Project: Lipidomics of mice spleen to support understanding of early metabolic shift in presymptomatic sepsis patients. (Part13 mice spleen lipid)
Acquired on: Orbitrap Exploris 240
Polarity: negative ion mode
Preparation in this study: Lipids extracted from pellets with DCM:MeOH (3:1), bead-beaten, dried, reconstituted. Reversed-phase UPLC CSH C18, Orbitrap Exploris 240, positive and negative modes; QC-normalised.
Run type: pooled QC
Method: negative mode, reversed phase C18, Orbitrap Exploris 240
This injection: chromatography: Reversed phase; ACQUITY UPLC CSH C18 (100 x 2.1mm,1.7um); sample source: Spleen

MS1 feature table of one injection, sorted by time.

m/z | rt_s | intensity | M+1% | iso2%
958.072 | 414 | 9.1e5 | 68 | 60
956.071 | 414 | 6.7e5 | 83 | -
818.516 | 414 | 3.1e5 | 42 | -
1145.090 | 414 | 3.2e5 | 104 | -
1055.046 | 414 | 3.1e5 | 92 | 96
1103.068 | 417 | 5.1e5 | - | -
810.528 | 417 | 3.1e5 | 59 | 20
205.840 | 417 | 3.0e5 | - | -
782.638 | 419 | 1.4e6 | 45 | 14
1083.151 | 419 | 7.1e5 | 79 | 74
1104.067 | 419 | 6.1e5 | 68 | 48
1026.067 | 419 | 4.7e5 | 81 | -
1102.067 | 419 | 6.1e5 | - | -
1112.096 | 419 | 4.2e5 | 90 | 79
1005.150 | 419 | 3.4e5 | 72 | -
967.173 | 420 | 1.2e6 | 94 | 85
1081.166 | 420 | 5.5e5 | 93 | -
877.124 | 421 | 1.6e6 | 81 | 76
876.575 | 421 | 1.2e6 | 54 | 18
219.845 | 421 | 6.8e5 | - | -
856.510 | 421 | 6.1e5 | 55 | 18
221.842 | 421 | 4.2e5 | - | -
951.177 | 421 | 3.7e5 | - | -
1030.168 | 421 | 3.5e5 | 80 | 82
918.481 | 421 | 4.4e5 | 57 | -
949.177 | 423 | 1.2e6 | - | -
902.591 | 425 | 4.4e5 | 61 | 15
836.581 | 426 | 5.2e5 | 50 | -
951.142 | 427 | 2.9e5 | - | -
920.165 | 427 | 3.1e5 | 86 | -
952.140 | 427 | 2.9e5 | - | -
904.124 | 428 | 3.1e5 | 68 | -
916.146 | 429 | 2.9e6 | 77 | 61
888.059 | 429 | 1.7e6 | 62 | 60
886.060 | 429 | 1.3e6 | 58 | -
854.139 | 429 | 5.1e5 | - | -
931.202 | 429 | 4.0e5 | 75 | 39
930.199 | 429 | 4.0e5 | - | -
743.192 | 429 | 3.7e5 | 50 | 42
906.502 | 429 | 3.7e5 | 42 | -
922.169 | 429 | 3.6e5 | 36 | -
844.531 | 429 | 6.2e5 | 50 | -
863.162 | 430 | 2.8e6 | 83 | 67
815.232 | 430 | 1.1e6 | 74 | 56
855.135 | 430 | 4.6e5 | 65 | 41
901.246 | 430 | 3.8e5 | 80 | 41
859.198 | 431 | 8.7e5 | 70 | 75
853.135 | 431 | 4.4e5 | - | -
957.102 | 431 | 3.5e5 | - | -
745.116 | 431 | 3.4e5 | 75 | 58
931.145 | 431 | 6.1e5 | 84 | 89
937.177 | 431 | 5.2e5 | 67 | -
946.071 | 431 | 3.5e5 | 71 | 100
727.108 | 432 | 2.0e6 | 71 | 56
999.128 | 433 | 3.4e5 | - | -
803.104 | 434 | 1.5e6 | 72 | 63
953.536 | 434 | 1.4e6 | 51 | 20
1015.507 | 434 | 8.2e5 | 58 | 18
1083.494 | 434 | 4.4e5 | 62 | -
1021.523 | 434 | 4.0e5 | 55 | -
801.126 | 435 | 7.5e5 | 75 | -
1045.168 | 435 | 4.0e5 | 63 | -
1096.219 | 435 | 3.5e5 | - | -
1000.129 | 435 | 3.4e5 | 83 | -
976.132 | 436 | 8.8e5 | 80 | -
979.133 | 436 | 4.0e5 | - | -
297.047 | 437 | 2.6e6 | - | -
371.066 | 437 | 2.0e6 | 30 | 20
1027.231 | 437 | 1.3e6 | 94 | 87
298.047 | 437 | 5.6e5 | - | -
224.027 | 437 | 4.7e5 | - | -
225.025 | 437 | 3.6e5 | - | -
299.043 | 437 | 3.5e5 | - | -
1097.217 | 437 | 3.4e5 | - | -
867.189 | 437 | 3.2e5 | - | -
945.202 | 437 | 3.1e5 | 81 | -
816.531 | 438 | 6.9e5 | - | -
445.085 | 438 | 6.3e5 | 43 | 27
1095.219 | 438 | 4.2e5 | - | -
760.513 | 438 | 4.1e5 | 46 | -
299.027 | 438 | 3.8e5 | - | -
373.045 | 438 | 3.4e5 | 30 | 25
956.517 | 438 | 1.0e6 | 57 | 19
978.133 | 438 | 6.4e5 | - | -
387.097 | 438 | 3.7e5 | - | -
894.547 | 439 | 1.9e6 | 54 | 15
830.495 | 439 | 4.0e5 | 49 | 21
881.211 | 439 | 3.5e5 | - | -
878.523 | 439 | 3.4e5 | 46 | -
889.251 | 440 | 7.8e5 | 88 | 71
962.534 | 440 | 4.2e5 | 57 | 19
817.534 | 440 | 3.6e5 | 84 | -
951.142 | 440 | 2.8e5 | - | -
1024.504 | 440 | 5.1e5 | 51 | 23
980.133 | 440 | 2.9e5 | 62 | 42
911.571 | 441 | 3.6e5 | 54 | 22
221.025 | 442 | 6.5e5 | - | -
493.242 | 442 | 4.0e5 | 30 | -
967.174 | 443 | 8.7e5 | 97 | 91
210.950 | 443 | 8.0e5 | - | -
256.955 | 443 | 6.9e5 | - | -
667.141 | 444 | 5.4e5 | - | -
746.512 | 444 | 1.6e6 | - | -
219.845 | 444 | 4.5e5 | - | -
299.002 | 444 | 3.1e5 | - | -
966.103 | 445 | 5.6e5 | - | -
720.496 | 446 | 3.9e5 | 55 | -
607.138 | 446 | 3.1e5 | 56 | -
1043.172 | 447 | 4.5e5 | 100 | -
912.029 | 447 | 2.9e5 | - | -
747.516 | 447 | 1.6e6 | 48 | -
750.585 | 447 | 4.7e5 | - | -
892.174 | 448 | 7.4e5 | - | -
946.157 | 448 | 3.1e5 | - | -
914.027 | 448 | 2.9e5 | - | -
968.092 | 449 | 9.3e5 | 86 | 78
958.054 | 449 | 8.2e5 | 75 | 91
983.537 | 449 | 2.9e5 | - | -
952.180 | 449 | 8.5e5 | - | -
920.561 | 449 | 6.6e5 | 69 | -
982.088 | 449 | 6.5e5 | 85 | -
920.082 | 449 | 5.1e5 | - | -
921.085 | 449 | 4.8e5 | - | -
880.152 | 449 | 4.5e5 | - | -
858.187 | 449 | 3.2e5 | - | -
860.184 | 450 | 1.2e6 | - | -
861.548 | 450 | 1.0e6 | 59 | 26
811.128 | 450 | 7.9e5 | - | -
743.252 | 450 | 7.4e5 | 71 | -
862.184 | 450 | 6.7e5 | 55 | -
567.087 | 450 | 4.9e5 | - | -
743.277 | 450 | 3.7e5 | - | -
936.103 | 451 | 2.2e6 | 44 | 25
952.052 | 451 | 7.7e5 | - | -
930.114 | 451 | 7.3e5 | 78 | -
842.550 | 451 | 3.5e5 | - | -
944.023 | 451 | 3.4e5 | 64 | 69
227.494 | 451 | 3.0e5 | - | -
856.511 | 451 | 3.0e5 | - | -
671.100 | 451 | 1.7e6 | 55 | 40
954.050 | 451 | 6.2e5 | 75 | -
984.089 | 451 | 5.0e5 | - | -
919.207 | 451 | 3.9e5 | 71 | -
654.087 | 452 | 1.4e6 | 66 | -
859.185 | 452 | 1.2e6 | - | -
203.087 | 452 | 1.2e6 | - | -
749.579 | 452 | 1.2e6 | - | -
790.531 | 452 | 7.9e5 | - | -
521.083 | 452 | 6.4e5 | 49 | -
812.127 | 452 | 5.7e5 | 77 | 35
894.482 | 452 | 5.0e5 | 56 | -
674.097 | 452 | 5.0e5 | - | -
982.535 | 452 | 4.4e5 | - | -
201.071 | 452 | 4.0e5 | - | -
1069.110 | 452 | 2.8e5 | - | -
653.087 | 453 | 2.0e6 | - | -
951.180 | 453 | 1.9e6 | - | -
953.122 | 453 | 1.5e6 | 75 | 86
861.183 | 453 | 1.1e6 | - | -
580.495 | 453 | 5.4e5 | 36 | -
953.051 | 453 | 5.2e5 | - | -
853.134 | 453 | 4.7e5 | 82 | -
856.133 | 453 | 4.1e5 | - | -
657.067 | 453 | 3.9e5 | - | -
805.108 | 453 | 3.8e5 | - | -
918.207 | 453 | 3.7e5 | - | -
744.562 | 453 | 1.4e6 | 106 | -
962.080 | 453 | 7.5e5 | 83 | 51
832.511 | 453 | 6.1e5 | 46 | -
203.074 | 453 | 5.9e5 | - | -
887.111 | 453 | 4.0e5 | - | -
977.131 | 453 | 3.3e5 | - | -
860.518 | 453 | 3.3e5 | - | -
655.067 | 454 | 4.2e5 | - | -
1043.178 | 454 | 3.4e5 | - | -
855.134 | 455 | 5.5e5 | - | -
686.151 | 455 | 8.5e5 | 64 | -
745.566 | 455 | 5.4e5 | - | -
931.153 | 455 | 4.9e5 | - | -
793.534 | 455 | 3.9e5 | 77 | -
864.165 | 456 | 3.0e5 | - | -
969.174 | 457 | 7.4e5 | 50 | 36
878.123 | 457 | 7.3e5 | 88 | -
967.173 | 457 | 6.7e5 | - | -
877.119 | 457 | 6.4e5 | - | -
834.565 | 457 | 3.3e5 | 49 | -
1015.087 | 457 | 3.1e5 | - | -
757.191 | 457 | 2.2e6 | 71 | 51
685.151 | 457 | 1.3e6 | - | -
932.517 | 457 | 1.3e6 | 60 | -
968.174 | 457 | 7.0e5 | - | -
1000.504 | 457 | 6.5e5 | - | -
642.108 | 457 | 6.1e5 | - | -
938.534 | 457 | 6.0e5 | 43 | -
507.049 | 457 | 5.5e5 | 52 | -
854.524 | 457 | 4.3e5 | 58 | -
1062.477 | 457 | 3.0e5 | - | -
870.547 | 458 | 2.4e6 | 46 | 14
445.085 | 458 | 1.5e6 | 45 | 28
792.532 | 458 | 7.6e5 | - | -
